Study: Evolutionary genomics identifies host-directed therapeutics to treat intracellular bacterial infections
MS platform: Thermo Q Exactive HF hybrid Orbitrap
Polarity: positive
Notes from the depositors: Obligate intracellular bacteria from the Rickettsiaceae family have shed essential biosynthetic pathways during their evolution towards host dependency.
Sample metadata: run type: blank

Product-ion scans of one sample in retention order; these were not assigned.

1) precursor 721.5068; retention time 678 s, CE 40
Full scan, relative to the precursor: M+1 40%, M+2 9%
33-100%: 59.061. 0-8%: 301.803, 102.129, 389.737, 493.733.

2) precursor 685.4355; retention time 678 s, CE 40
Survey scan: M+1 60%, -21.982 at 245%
33-100%: 685.435, 301.810. 8-33%: 301.769, 499.944.

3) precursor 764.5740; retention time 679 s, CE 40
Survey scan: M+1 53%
33-100%: 102.128. 8-33%: 60.082.

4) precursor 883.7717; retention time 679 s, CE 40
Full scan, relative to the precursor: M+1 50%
33-100%: 883.771, 301.789. 8-33%: 301.824, 406.318, 221.252, 130.942.

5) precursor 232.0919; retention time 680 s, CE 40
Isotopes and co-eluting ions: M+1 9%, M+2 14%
33-100%: 232.092. 0-8%: 151.815, 75.367, 66.361, 85.378, 50.399.

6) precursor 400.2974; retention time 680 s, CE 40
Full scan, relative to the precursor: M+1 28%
33-100%: 88.113. 8-33%: 301.788. 0-8%: 57.071, 141.063.

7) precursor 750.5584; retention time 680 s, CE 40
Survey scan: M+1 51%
33-100%: 88.113.

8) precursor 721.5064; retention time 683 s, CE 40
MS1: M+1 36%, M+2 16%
33-100%: 59.061. 0-8%: 301.800, 162.166, 168.997, 164.167, 264.920, 63.923.

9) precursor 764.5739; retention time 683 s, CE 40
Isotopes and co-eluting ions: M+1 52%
33-100%: 102.128. 8-33%: 60.082.

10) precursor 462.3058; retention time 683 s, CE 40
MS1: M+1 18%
33-100%: 88.113. 8-33%: 301.801, 141.582, 57.552. 0-8%: 285.270, 65.603.

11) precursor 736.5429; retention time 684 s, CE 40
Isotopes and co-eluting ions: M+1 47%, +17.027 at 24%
33-100%: 74.097. 8-33%: 301.787. 0-8%: 57.071, 327.079, 470.249, 196.991, 370.977.

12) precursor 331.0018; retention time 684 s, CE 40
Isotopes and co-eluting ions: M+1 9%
33-100%: 98.985. 8-33%: 113.060. 0-8%: 176.991, 301.800, 174.993, 102.093.
